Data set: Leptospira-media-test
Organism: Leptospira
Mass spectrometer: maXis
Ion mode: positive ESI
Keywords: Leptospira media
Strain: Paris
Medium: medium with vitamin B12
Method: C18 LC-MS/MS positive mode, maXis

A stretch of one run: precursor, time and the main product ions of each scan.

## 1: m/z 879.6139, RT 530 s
879.6137 [100], 876.5857 [5], 875.5777 [3], 311.2993 [3], 312.3048 [2],
877.5972 [2], 133.0891 [1], 313.3054 [1]

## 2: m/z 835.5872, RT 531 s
835.5890 [100], 832.5582 [8], 831.5481 [4], 833.5654 [3], 312.3027 [2],
311.3034 [2], 313.3102 [1], 133.0892 [1], 309.2846 [1]

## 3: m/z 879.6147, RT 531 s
879.6146 [100], 311.3001 [3], 312.3011 [3], 876.5865 [2], 875.5768 [2],
877.5898 [2]

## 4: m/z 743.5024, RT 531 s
743.5034 [100], 603.5401 [28], 604.5396 [10], 265.2535 [6], 599.5065 [3],
308.2948 [3], 605.5637 [3], 164.0090 [3], 339.2944 [3], 603.4739 [3],
247.2491 [2], 577.5244 [2], 111.1184 [2], 311.2986 [2], 309.2812 [2]

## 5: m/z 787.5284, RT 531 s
787.5294 [100], 311.2997 [63], 312.3057 [15], 133.0894 [4], 309.2837 [4],
313.3106 [4]

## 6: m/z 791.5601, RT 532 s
791.5588 [100], 788.5322 [4], 312.3020 [2], 789.5291 [2], 311.2987 [2],
787.5179 [1], 313.3108 [1], 310.2914 [1], 788.4656 [1]

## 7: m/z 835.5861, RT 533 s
835.5862 [100], 312.3026 [3], 832.5592 [3], 311.2997 [3], 831.5558 [2],
833.5679 [2], 833.5153 [1], 89.0624 [1], 283.2640 [1]

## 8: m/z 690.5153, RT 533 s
549.4944 [100], 550.5013 [27], 551.5051 [14], 239.2382 [7], 109.1046 [7],
415.0455 [5], 237.2308 [5], 282.2903 [5], 95.0867 [4], 687.5117 [4]

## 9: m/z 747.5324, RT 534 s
747.5321 [100], 603.5419 [9], 604.5444 [5], 312.3018 [3], 311.2973 [2],
605.5498 [2], 265.2580 [2], 744.5106 [1], 135.1189 [1], 339.2959 [1],
308.2981 [1], 247.2493 [1], 313.3004 [1], 606.5542 [1], 745.4977 [1]

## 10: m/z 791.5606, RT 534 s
791.5594 [100], 312.3015 [3], 788.5308 [3], 311.3017 [2], 789.5397 [2]

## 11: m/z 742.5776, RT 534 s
311.2989 [100], 603.5427 [48], 312.3036 [23], 133.0870 [11], 604.5469 [11],
742.5743 [7], 265.2570 [5], 740.5234 [5], 605.5535 [4], 177.1169 [3],
308.3015 [3], 89.0608 [3], 599.5074 [3]

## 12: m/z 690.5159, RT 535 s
549.4949 [100], 550.4971 [38], 551.5073 [10], 549.4255 [5], 552.5121 [5],
282.2867 [5], 265.2558 [4]

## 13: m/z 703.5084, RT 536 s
703.5056 [100], 184.0757 [7], 700.4835 [2], 699.9802 [2], 701.4507 [1],
312.3009 [1], 401.3593 [1], 311.2985 [1], 701.5000 [1], 384.3336 [1]

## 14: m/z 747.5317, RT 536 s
747.5338 [100], 603.5434 [14], 604.5440 [9], 605.5556 [6], 744.5137 [3],
312.2996 [2], 308.2992 [2], 265.2600 [2], 311.2950 [1], 135.1181 [1],
313.2997 [1], 745.4953 [1], 577.5198 [1]

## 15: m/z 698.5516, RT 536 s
311.2991 [100], 312.3023 [30], 184.0748 [8], 133.0859 [6], 698.5491 [5],
177.1165 [4]

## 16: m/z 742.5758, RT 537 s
311.2993 [100], 603.5444 [82], 312.2997 [35], 604.5437 [34], 89.0609 [10],
339.2938 [9], 742.5767 [8], 605.5551 [8], 599.5086 [7], 133.0895 [7],
606.5641 [6], 265.2532 [6], 121.1047 [6], 697.4818 [5], 740.5354 [5],
309.2783 [5]

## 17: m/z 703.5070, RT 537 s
703.5062 [100], 184.0767 [13], 700.4846 [6], 699.9793 [3], 312.3026 [2],
384.3276 [2], 701.4785 [2], 700.9898 [1]

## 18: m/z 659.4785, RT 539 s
659.4781 [100], 136.0623 [4], 657.4012 [3], 309.2863 [2], 657.4626 [2]

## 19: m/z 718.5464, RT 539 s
577.5269 [100], 578.5305 [44], 575.5110 [35], 576.5173 [13], 579.5298 [8],
265.2573 [8], 247.2473 [5], 282.2856 [4], 239.2369 [3], 95.0868 [3],
135.1192 [3], 308.3038 [3], 311.2637 [3], 313.2838 [3]

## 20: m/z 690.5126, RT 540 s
549.4942 [100], 550.4966 [35], 551.5057 [11], 687.4526 [6], 211.2105 [6],
137.1355 [6], 282.2820 [6], 313.2739 [6], 239.2416 [5], 621.4199 [5],
687.5126 [4]

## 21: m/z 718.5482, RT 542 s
577.5264 [100], 578.5293 [42], 575.5088 [39], 576.5091 [14], 579.5335 [12],
265.2548 [8], 282.2824 [6], 239.2403 [5], 313.2849 [5], 135.1186 [5],
184.0751 [4], 165.1656 [4], 339.2905 [4], 308.2980 [3], 149.1406 [3],
247.2417 [3], 153.1297 [3], 280.2709 [3], 83.0858 [2]

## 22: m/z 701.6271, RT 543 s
384.3315 [100], 401.3585 [44], 665.6086 [35], 385.3347 [25], 402.3605 [15],
666.6057 [14], 355.3042 [10], 184.0765 [9], 699.4841 [9], 699.9885 [5],
667.6159 [4], 386.3336 [4], 131.0865 [3], 105.0703 [3], 367.3038 [2],
698.4807 [2], 356.3086 [2]

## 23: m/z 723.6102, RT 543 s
723.6099 [100], 579.5345 [5], 313.2789 [1]

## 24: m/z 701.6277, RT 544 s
384.3315 [100], 401.3591 [47], 385.3342 [32], 665.6051 [30], 666.6086 [16],
402.3624 [13], 355.3051 [9], 699.4798 [8], 184.0762 [7], 667.6111 [5],
699.9829 [4], 367.3017 [4], 131.0871 [4], 105.0709 [3], 356.3036 [3],
386.3372 [3], 698.4835 [2], 145.1033 [2]

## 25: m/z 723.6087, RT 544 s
723.6089 [100], 579.5356 [5], 578.5269 [2], 580.5167 [1]

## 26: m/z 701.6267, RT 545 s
384.3323 [100], 401.3579 [47], 385.3346 [28], 665.6066 [27], 666.6075 [15],
402.3629 [13], 355.3046 [12], 184.0758 [11], 699.4788 [5], 131.0867 [5],
386.3399 [4], 667.6108 [4], 699.9858 [3], 698.4742 [3], 367.3034 [3],
105.0706 [3], 187.1505 [3], 356.3072 [3], 698.9700 [2]

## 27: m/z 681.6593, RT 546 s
381.3895 [100], 645.6368 [91], 646.6398 [38], 382.3923 [23], 364.3601 [16],
663.6514 [10], 647.6400 [9], 664.6600 [7], 100.1141 [6], 365.3683 [5],
383.3943 [3]

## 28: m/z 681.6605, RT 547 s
381.3878 [100], 645.6376 [89], 646.6387 [37], 364.3640 [32], 382.3932 [28],
100.1130 [14], 647.6397 [11], 663.6516 [11], 365.3646 [8], 681.6579 [4],
664.6532 [3], 383.3990 [3]

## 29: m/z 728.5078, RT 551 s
728.5046 [100], 727.4758 [7], 728.4372 [5]

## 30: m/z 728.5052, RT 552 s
728.5044 [100], 117.0934 [8], 725.4977 [6], 157.0939 [5], 175.1362 [5]

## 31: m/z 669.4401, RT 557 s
669.4363 [100], 667.4056 [19], 646.4321 [9], 646.9582 [6]

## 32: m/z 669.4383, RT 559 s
669.4370 [100], 667.4100 [13], 646.4595 [5]

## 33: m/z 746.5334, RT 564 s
603.5429 [100], 604.5449 [48], 605.5569 [21], 339.2955 [13], 606.5551 [12],
265.2578 [12], 117.0901 [10], 175.1332 [7], 389.2505 [6], 308.2998 [6],
679.4625 [6], 121.1021 [6], 311.2654 [6], 186.1264 [5], 247.2468 [5],
505.3437 [4], 621.4272 [4], 577.5204 [4], 115.0756 [4], 340.2967 [4],
602.5276 [4], 719.5069 [4], 165.1604 [4]

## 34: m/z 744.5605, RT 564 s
603.5412 [100], 604.5487 [42], 605.5516 [24], 601.5192 [17], 308.3013 [14],
389.2507 [14], 265.2558 [14], 447.2980 [11], 563.3842 [8], 602.5267 [8],
117.0917 [8], 247.2465 [8], 606.5571 [7], 505.3502 [6], 311.3010 [6],
95.0868 [6], 109.1052 [5], 115.0752 [5], 299.0681 [4], 621.4338 [4],
603.4294 [4]

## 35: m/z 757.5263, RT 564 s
757.5279 [100], 755.4581 [13], 447.3111 [5]

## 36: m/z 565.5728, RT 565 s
310.3152 [100], 282.2825 [88], 299.3085 [26], 311.3180 [24], 327.3417 [19],
283.2878 [19], 309.3302 [15], 565.5743 [13], 328.3427 [10], 300.3139 [10],
281.3001 [9], 284.2855 [4], 310.2485 [3]

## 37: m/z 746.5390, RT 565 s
603.5424 [100], 604.5446 [57], 605.5537 [36], 606.5622 [12], 265.2573 [12],
447.2975 [12], 117.0926 [11], 563.3868 [9], 339.2892 [9], 505.3369 [8],
175.1368 [8], 621.4207 [7], 308.2950 [7], 602.5312 [6], 679.4673 [6],
233.1790 [6], 186.1285 [6], 448.3040 [6], 135.1164 [5], 311.3025 [5],
340.2993 [5], 99.0815 [5], 115.0781 [5], 248.2475 [5], 109.1012 [4],
622.4271 [4]

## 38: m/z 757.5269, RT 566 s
757.5247 [100], 755.4595 [9], 601.5298 [7], 602.5297 [5]

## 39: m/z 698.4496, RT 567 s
698.4585 [100], 384.3312 [14], 401.3622 [7], 675.9617 [6], 87.0460 [5],
665.6116 [4], 675.4577 [4], 676.4655 [3]

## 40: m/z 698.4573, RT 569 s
698.4568 [100], 384.3287 [18], 401.3540 [13], 385.3384 [6], 665.5935 [6]
